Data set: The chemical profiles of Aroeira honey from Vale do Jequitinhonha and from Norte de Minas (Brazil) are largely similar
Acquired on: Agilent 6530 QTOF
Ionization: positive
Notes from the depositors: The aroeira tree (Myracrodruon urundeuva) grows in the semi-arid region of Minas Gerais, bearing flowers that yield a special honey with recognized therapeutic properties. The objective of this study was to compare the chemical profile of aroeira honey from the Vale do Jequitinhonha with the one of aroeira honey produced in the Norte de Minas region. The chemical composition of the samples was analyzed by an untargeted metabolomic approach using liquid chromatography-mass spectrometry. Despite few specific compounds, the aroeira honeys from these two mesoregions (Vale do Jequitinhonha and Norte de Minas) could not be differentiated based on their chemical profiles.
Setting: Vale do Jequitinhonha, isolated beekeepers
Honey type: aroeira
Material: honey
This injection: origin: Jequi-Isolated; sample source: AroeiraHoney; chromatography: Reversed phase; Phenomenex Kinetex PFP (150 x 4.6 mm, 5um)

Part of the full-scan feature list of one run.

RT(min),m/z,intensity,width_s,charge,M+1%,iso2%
2.13,160.112,8.7e2,6,-,-,-
2.14,141.003,1.6e3,32,-,-,-
2.14,198.932,1.4e3,3,-,-,-
2.14,134.942,1.0e3,6,-,-,-
2.14,174.992,9.2e2,12,-,-,-
2.15,109.028,2.1e3,4,-,-,-
2.15,111.043,1.1e3,10,-,-,-
2.15,338.340,9.5e2,6,-,-,-
2.16,140.956,2.4e3,7,-,-,-
2.16,168.949,1.1e3,3,-,-,-
2.16,223.062,9.7e2,9,-,-,-
2.17,154.977,8.7e2,5,-,-,-
2.18,138.965,2.9e3,6,-,-,-
2.18,371.316,1.2e3,4,-,-,-
2.18,441.803,1.1e3,4,-,-,-
2.18,271.265,8.4e2,6,-,-,-
2.19,167.034,1.6e3,5,-,-,-
2.19,122.056,1.3e3,5,-,-,-
2.19,271.208,9.3e2,4,-,-,-
2.19,154.972,9.2e2,6,-,-,-
2.19,118.087,1.9e3,5,-,-,-
2.19,193.929,1.2e3,5,-,-,-
2.19,141.960,1.1e3,5,-,-,-
2.19,144.101,8.9e2,5,-,-,-
2.20,234.147,1.4e3,4,-,-,-
2.20,238.118,1.2e3,3,-,-,-
2.21,274.141,2.7e3,4,-,-,-
2.21,353.304,1.2e3,17,-,-,-
2.21,579.366,1.2e3,5,-,-,-
2.22,457.271,2.1e3,6,1,38,-
2.22,309.166,1.7e3,9,-,-,-
2.22,565.348,1.0e3,5,-,-,-
2.22,551.332,9.1e2,4,-,-,-
2.24,258.898,2.0e3,2,-,-,-
2.24,196.877,1.8e3,5,-,-,-
2.24,320.869,1.3e3,3,-,-,-
2.24,276.870,1.3e3,2,-,-,-
2.24,369.277,1.2e3,6,-,-,-
2.24,336.845,2.4e3,3,-,-,-
2.24,124.923,2.2e3,2,-,-,-
2.24,266.841,2.2e3,2,-,-,-
2.24,116.891,1.2e3,4,-,-,-
2.24,328.814,1.0e3,2,-,-,-
2.24,410.275,8.9e2,6,-,-,-
2.25,280.820,2.0e3,2,-,-,-
2.25,326.817,1.2e3,4,-,-,-
2.25,400.171,1.0e3,7,-,-,-
2.27,409.272,3.0e3,5,-,-,-
2.27,431.241,1.6e3,6,1,35,-
2.27,399.188,1.5e3,7,-,-,-
2.27,441.194,8.6e2,3,-,-,-
2.28,485.307,9.4e2,3,-,-,-
2.29,329.073,1.1e3,2,-,-,-
2.29,394.042,8.6e2,3,-,-,-
2.29,315.060,8.6e2,6,-,-,-
2.29,288.109,2.9e3,4,1,25,-
2.29,175.119,2.0e3,3,-,-,-
2.29,168.076,1.6e3,11,-,-,-
2.29,248.111,1.0e3,3,-,-,-
2.29,391.287,9.7e2,7,-,-,-
2.30,340.112,3.0e3,8,1,19,-
2.30,224.113,2.9e3,3,-,-,-
2.30,194.092,1.5e3,7,-,-,-
2.30,264.098,1.4e3,4,-,-,-
2.30,542.147,1.2e3,4,-,-,-
2.30,106.973,1.1e3,3,-,-,-
2.30,207.033,1.1e3,10,-,-,-
2.30,378.074,1.0e3,5,-,-,-
2.30,309.128,8.8e2,3,-,-,-
2.31,254.113,2.3e3,8,-,-,-
2.31,122.967,2.0e3,5,-,-,-
2.31,236.111,1.8e3,4,-,-,-
2.31,121.029,1.8e3,8,-,-,-
2.31,386.167,1.5e3,5,-,-,-
2.31,104.009,1.3e3,6,-,-,-
2.31,133.928,1.3e3,5,-,-,-
2.31,526.172,1.3e3,5,-,-,-
2.31,297.243,1.1e3,5,-,-,-
2.31,112.086,9.7e2,4,-,-,-
2.31,329.173,9.5e2,6,-,-,-
2.31,125.928,8.8e2,4,-,-,-
2.32,131.930,2.9e3,6,-,-,-
2.32,176.092,2.6e3,4,-,-,-
2.32,272.124,2.1e3,6,-,-,-
2.32,134.893,1.4e3,5,-,-,-
2.33,312.128,2.3e3,4,-,-,-
2.33,166.958,1.3e3,7,-,-,-
2.33,342.090,9.7e2,5,-,-,-
2.33,148.096,9.0e2,5,-,-,-
2.33,141.960,8.9e2,5,-,-,-
2.33,273.180,8.7e2,5,-,-,-
2.34,125.035,2.5e3,7,-,-,-
2.34,122.097,2.0e3,6,-,-,-
2.34,152.070,1.8e3,5,-,-,-
2.34,393.296,1.5e3,8,-,-,-
2.34,338.143,1.3e3,3,-,-,-
2.34,128.070,9.2e2,5,-,-,-
2.34,137.965,9.0e2,6,-,-,-
2.35,118.086,2.6e3,7,-,-,-
2.35,120.953,2.5e3,7,-,-,-
2.35,113.964,1.8e3,5,-,-,-
2.35,279.161,1.2e3,4,-,-,-
2.35,441.803,1.1e3,6,-,-,-
2.35,382.148,1.1e3,7,-,-,-
2.35,122.058,9.7e2,6,-,-,-
2.35,366.139,8.9e2,4,-,-,-
2.35,154.098,8.6e2,5,-,-,-
2.35,138.964,2.3e3,7,-,-,-
2.35,152.903,1.7e3,7,-,-,-
2.35,157.075,9.9e2,3,-,-,-
2.35,445.797,9.9e2,6,-,-,-
2.35,168.952,8.7e2,5,-,-,-
2.36,251.036,1.9e3,3,-,-,-
2.36,301.018,1.8e3,4,-,-,-
2.36,390.186,1.3e3,3,-,-,-
2.36,404.094,1.2e3,6,-,-,-
2.36,112.955,1.2e3,6,-,-,-
2.37,128.951,2.0e3,7,-,-,-
2.37,280.997,1.9e3,3,-,-,-
2.37,249.048,1.5e3,3,-,-,-
2.37,307.119,1.4e3,3,-,-,-
2.38,316.994,3.2e3,6,-,-,-
2.38,124.087,2.3e3,5,-,-,-
2.38,279.040,2.2e3,3,-,-,-
2.38,254.995,1.4e3,4,-,-,-
2.38,150.113,1.1e3,5,-,-,-
2.38,202.103,1.1e3,3,-,-,-
2.38,218.101,1.0e3,3,-,-,-
2.38,114.067,9.8e2,5,-,-,-
2.38,215.014,9.2e2,3,-,-,-
2.38,524.136,9.2e2,3,-,-,-
2.38,283.001,9.1e2,5,-,-,-
2.39,437.056,3.0e3,3,-,-,-
2.39,130.992,2.7e3,2,-,-,-
2.39,111.055,2.6e3,7,-,-,-
2.39,241.082,2.4e3,3,-,-,-
2.39,332.968,2.0e3,3,-,-,-
2.39,314.132,1.7e3,4,-,-,-
2.39,488.196,1.7e3,7,-,-,-
2.39,391.284,1.7e3,7,-,-,-
2.39,229.119,1.6e3,4,-,-,-
2.39,116.071,1.5e3,10,-,-,-
2.39,481.081,1.3e3,6,-,-,-
2.39,338.150,1.1e3,3,-,-,-
2.39,189.014,1.1e3,3,-,-,-
2.39,351.211,1.0e3,4,-,-,-
2.39,102.997,8.7e2,4,-,-,-
2.39,132.102,8.6e2,7,-,-,-
2.40,176.968,2.8e3,3,-,-,-
2.40,124.991,2.7e3,7,-,-,-
2.40,274.091,2.5e3,4,-,-,-
2.40,169.009,2.2e3,4,-,-,-
2.40,110.012,2.1e3,7,-,-,-
2.40,428.175,2.1e3,4,-,-,-
2.40,428.211,1.9e3,2,-,-,-
2.40,453.028,1.9e3,5,-,-,-
2.40,399.088,1.8e3,4,-,-,-
2.40,290.123,1.7e3,10,-,-,-
2.40,114.997,1.5e3,3,-,-,-
2.40,388.122,1.5e3,6,-,-,-
2.40,172.974,1.5e3,3,-,-,-
2.40,158.081,1.4e3,5,-,-,-
2.40,156.958,1.3e3,3,-,-,-
2.40,309.164,1.3e3,2,-,-,-
2.40,597.111,1.3e3,3,-,-,-
2.40,129.014,1.0e3,3,-,-,-
2.40,117.013,9.9e2,2,-,-,-
2.40,418.136,8.4e2,4,-,-,-
2.40,260.111,3.2e3,2,-,-,-
2.40,405.051,3.2e3,4,-,-,-
2.40,259.039,2.7e3,3,-,-,-
2.40,348.129,2.7e3,5,-,-,-
2.40,126.948,2.6e3,3,-,-,-
2.40,462.171,2.4e3,7,-,-,-
2.40,152.024,2.0e3,6,-,-,-
2.40,198.969,2.0e3,8,-,-,-
2.40,449.003,1.9e3,4,-,-,-
2.40,140.985,1.9e3,8,-,-,-
2.40,387.042,1.8e3,4,-,-,-
2.40,167.021,1.8e3,3,-,-,-
2.40,112.041,1.4e3,3,-,-,-
2.40,285.007,1.3e3,3,-,-,-
2.40,147.077,1.3e3,3,-,-,-
2.40,277.050,1.3e3,3,-,-,-
2.40,202.041,1.2e3,3,-,-,-
2.41,268.103,3.0e3,3,-,-,-
2.41,289.057,2.9e3,4,-,-,-
2.41,172.060,2.5e3,5,-,-,-
2.41,202.072,2.0e3,6,-,-,-
2.41,114.056,1.9e3,17,-,-,-
2.41,471.218,1.8e3,3,-,-,-
2.41,382.134,1.3e3,3,-,-,-
2.41,118.049,1.2e3,4,-,-,-
2.41,398.161,1.2e3,6,-,-,-
2.41,479.046,9.8e2,8,-,-,-
2.41,656.254,8.7e2,2,-,-,-
2.42,729.158,3.2e3,2,-,-,-
2.42,525.666,2.9e3,2,2,45,-
2.42,435.638,2.7e3,3,-,-,-
2.42,280.056,2.2e3,3,-,-,-
2.42,245.050,2.2e3,4,-,-,-
2.42,622.168,2.1e3,2,2,67,-
2.42,186.076,2.1e3,9,-,-,-
2.42,433.018,1.7e3,4,-,-,-
2.42,183.050,1.7e3,4,-,-,-
2.42,349.072,1.6e3,4,-,-,-
2.42,567.105,1.6e3,3,-,-,-
2.42,577.109,1.3e3,6,-,-,-
2.42,283.065,1.2e3,4,-,-,-
2.42,138.056,1.1e3,5,-,-,-
2.42,106.051,9.7e2,3,-,-,-
2.42,112.994,8.4e2,5,-,-,-
2.43,270.066,2.9e3,4,-,-,-
2.43,532.137,2.8e3,3,-,-,-
2.43,396.151,2.2e3,8,-,-,-
2.43,784.220,1.6e3,2,-,-,-
2.43,170.083,1.2e3,4,-,-,-
2.44,857.258,3.0e3,3,-,-,-
2.44,430.156,2.5e3,4,-,-,-
2.44,294.120,2.1e3,5,-,-,-
2.44,132.065,2.0e3,6,-,-,-
2.44,768.244,1.5e3,2,-,-,-
2.44,613.166,1.4e3,2,-,-,-
2.44,140.023,1.4e3,6,-,-,-
2.44,312.133,1.3e3,5,-,-,-
2.45,201.049,2.9e3,4,-,-,-
2.45,221.033,2.5e3,3,-,-,-
2.45,938.286,2.1e3,4,2,81,-
2.45,131.018,1.8e3,7,-,-,-
2.45,412.146,1.5e3,3,-,-,-
2.45,272.118,1.4e3,3,-,-,-
2.45,1100.335,1.0e3,2,-,-,-
2.45,946.275,9.4e2,3,2,113,-
2.46,101.008,2.4e3,6,-,-,-
2.46,126.056,1.7e3,15,-,-,-
2.46,102.092,1.6e3,2,-,-,-
2.46,457.169,1.5e3,3,-,-,-
2.46,1019.811,1.5e3,3,2,67,-
2.46,767.730,1.3e3,3,-,-,-
2.46,1091.332,1.2e3,3,-,-,-
2.46,648.235,1.1e3,12,-,-,-
2.46,530.171,1.1e3,5,-,-,-
2.46,182.998,3.2e3,7,-,-,-
2.46,192.047,2.6e3,4,-,-,-
2.46,152.986,2.3e3,4,-,-,-
2.46,758.237,1.7e3,4,-,-,-
2.46,331.110,1.5e3,3,-,-,-
2.46,288.999,1.4e3,5,-,-,-
2.46,234.992,1.3e3,4,-,-,-
2.46,434.620,1.2e3,6,-,-,-
2.46,236.103,1.1e3,4,-,-,-
2.46,677.198,1.1e3,4,-,-,-
2.47,278.089,3.0e3,5,-,-,-
2.47,213.082,2.6e3,4,-,-,-
2.47,119.050,2.5e3,6,-,-,-
2.47,196.062,1.8e3,4,-,-,-
2.47,175.040,1.8e3,7,-,-,-
2.47,198.096,1.6e3,7,-,-,-
2.47,142.050,1.3e3,6,-,-,-
2.47,148.058,1.2e3,4,-,-,-
2.47,134.045,1.2e3,6,-,-,-
2.47,279.042,1.1e3,3,-,-,-
2.47,345.058,1.0e3,4,-,-,-
2.47,322.114,9.6e2,5,-,-,-
2.47,263.126,8.7e2,4,-,-,-
2.48,153.055,3.1e3,5,-,-,-
2.48,263.061,3.0e3,3,-,-,-
2.48,311.075,2.8e3,5,-,-,-
2.48,307.012,2.7e3,3,-,-,-
2.48,113.071,2.6e3,4,-,-,-
2.48,137.021,2.6e3,7,-,-,-
2.48,245.114,2.5e3,5,-,-,-
2.48,489.100,2.3e3,4,-,-,-
2.48,264.077,2.2e3,6,-,-,-
2.48,630.224,2.0e3,5,-,-,-
2.48,133.050,1.8e3,4,-,-,-
2.48,515.145,1.8e3,6,2,46,-
2.48,261.097,1.6e3,5,-,-,-
2.48,379.032,1.4e3,6,-,-,-
2.48,688.182,1.3e3,5,-,-,-
2.48,200.092,1.1e3,4,-,-,-
2.48,839.252,9.2e2,8,-,-,-
2.48,463.071,9.0e2,5,-,-,-
2.49,189.055,3.1e3,6,-,-,-
2.49,129.053,2.4e3,8,-,-,-
2.49,183.065,2.3e3,5,-,-,-
2.49,159.076,2.0e3,6,-,-,-
2.49,117.055,2.0e3,9,-,-,-
2.49,369.116,2.0e3,7,-,-,-
2.49,103.040,1.9e3,9,-,-,-
2.49,243.019,1.5e3,7,-,-,-
2.49,526.160,1.2e3,6,-,-,-
2.49,209.091,1.1e3,3,-,-,-
2.49,920.285,1.1e3,5,-,-,-
2.49,167.071,9.6e2,5,-,-,-
2.49,453.092,9.0e2,4,-,-,-
2.49,435.017,8.6e2,5,-,-,-
2.50,757.240,2.7e3,4,-,-,-
2.50,379.103,2.7e3,3,-,-,-
2.50,121.028,2.5e3,8,-,-,-
2.50,649.221,2.3e3,7,-,-,-
2.50,567.192,2.3e3,4,-,-,-
2.50,141.054,2.2e3,9,-,-,-
2.50,179.071,2.2e3,6,-,-,-
2.50,487.174,1.9e3,7,-,-,-
2.50,559.166,1.9e3,5,-,-,-
2.50,157.050,1.5e3,5,-,-,-
2.50,1063.334,1.4e3,4,-,-,-
2.50,344.087,1.3e3,3,-,-,-
2.50,164.044,1.1e3,4,-,-,-
2.50,811.273,1.1e3,5,-,-,-
2.50,919.293,1.0e3,3,-,-,-
2.50,405.141,9.9e2,2,-,-,-
2.50,631.217,9.2e2,4,-,-,-
2.51,243.086,2.6e3,5,-,-,-
2.51,113.023,2.3e3,6,-,-,-
2.51,901.286,2.2e3,4,1,43,-
2.51,541.148,2.2e3,7,-,-,-
2.51,797.233,2.1e3,6,-,-,-
2.51,653.190,2.1e3,8,-,-,-
2.51,729.243,1.8e3,3,-,-,-
2.51,125.061,1.7e3,4,-,-,-
2.51,613.195,1.6e3,6,-,-,-
2.51,349.130,1.5e3,7,-,-,-
2.51,143.035,1.4e3,5,-,-,-
2.51,565.178,1.3e3,4,-,-,-
2.51,217.050,1.3e3,5,-,-,-
2.51,105.070,1.1e3,4,-,-,-
2.51,283.118,1.0e3,5,-,-,-
2.51,721.223,9.5e2,3,-,-,-
2.51,179.034,9.0e2,5,-,-,-
2.51,1082.335,1.4e3,6,-,-,-
2.51,849.234,1.3e3,3,-,-,-
2.51,1334.406,9.6e2,6,-,-,-
2.52,116.107,2.7e3,4,-,-,-
2.52,121.064,1.9e3,7,-,-,-
2.52,1001.303,9.7e2,7,2,82,-
2.52,1244.882,8.5e2,5,-,-,-
2.53,296.134,3.2e3,5,-,-,-
2.53,365.055,1.4e3,4,-,-,-
2.53,828.296,1.1e3,7,-,-,-
2.53,234.136,1.1e3,3,-,-,-
2.53,1172.854,9.8e2,6,-,-,-
2.53,1163.857,8.8e2,4,2,84,-
2.54,1319.412,2.3e3,5,1,51,-
2.54,453.172,2.0e3,5,-,-,-
2.54,361.079,1.6e3,6,-,-,-
2.54,1244.378,1.2e3,4,-,-,-
2.54,1481.463,1.1e3,5,-,-,-
2.54,1011.303,1.1e3,4,-,-,-
2.54,1325.397,9.5e2,3,2,110,-
2.54,1082.832,9.2e2,3,-,-,-
2.55,306.117,1.9e3,6,-,-,-
2.55,254.113,1.3e3,7,-,-,-
2.55,1262.391,1.2e3,8,-,-,-
2.55,345.102,1.1e3,5,-,-,-
2.55,1335.409,1.0e3,4,-,-,-
2.55,1253.889,1.0e3,4,2,100,-
2.56,1091.331,2.1e3,5,2,67,-
2.56,166.054,1.9e3,3,-,-,-
2.56,1015.304,1.9e3,9,1,44,-
2.56,1033.302,1.4e3,3,-,-,-
2.56,228.085,1.3e3,5,-,-,-
2.56,1163.352,1.1e3,4,1,70,-
2.56,320.145,2.5e3,6,-,-,-
2.56,848.255,2.4e3,6,2,69,-
2.56,1175.369,2.1e3,9,-,-,-
2.56,1010.306,1.9e3,6,2,80,-
2.56,444.169,1.9e3,8,-,-,-
2.56,264.077,1.8e3,4,-,-,-
2.56,370.586,1.7e3,4,-,-,-
2.56,1181.363,1.7e3,7,2,103,-
2.56,302.136,1.4e3,10,-,-,-
2.56,937.271,1.3e3,6,-,-,-
2.56,1172.353,1.3e3,8,1,106,-
2.56,867.241,1.3e3,10,-,-,-
2.56,1343.409,1.1e3,7,1,72,-
2.56,759.238,1.1e3,12,-,-,-
2.56,441.094,1.0e3,2,-,-,-
2.56,369.029,9.8e2,5,-,-,-
2.57,338.156,3.1e3,6,-,-,-
2.57,606.187,3.0e3,6,2,53,-
2.57,767.227,2.8e3,7,2,71,-
2.57,622.167,2.7e3,5,1,34,-
2.57,929.281,2.4e3,8,2,70,-
2.57,362.157,2.2e3,5,-,-,-
2.57,434.120,2.1e3,11,-,-,-
2.57,228.088,2.0e3,11,-,-,-
2.57,1027.299,1.8e3,8,-,-,-
2.57,187.019,1.7e3,4,-,-,-
2.57,369.081,1.5e3,5,-,-,-
2.57,186.966,1.5e3,5,-,-,-
2.57,174.969,1.5e3,3,-,-,-
2.57,1108.324,1.3e3,7,-,-,-
2.57,856.243,1.2e3,7,-,-,-
2.57,1253.381,1.2e3,9,1,84,-
2.57,558.087,1.0e3,3,-,-,-
2.57,426.152,1.0e3,3,-,-,-
2.57,1189.853,9.4e2,5,-,-,-
2.57,694.692,9.2e2,5,-,-,-
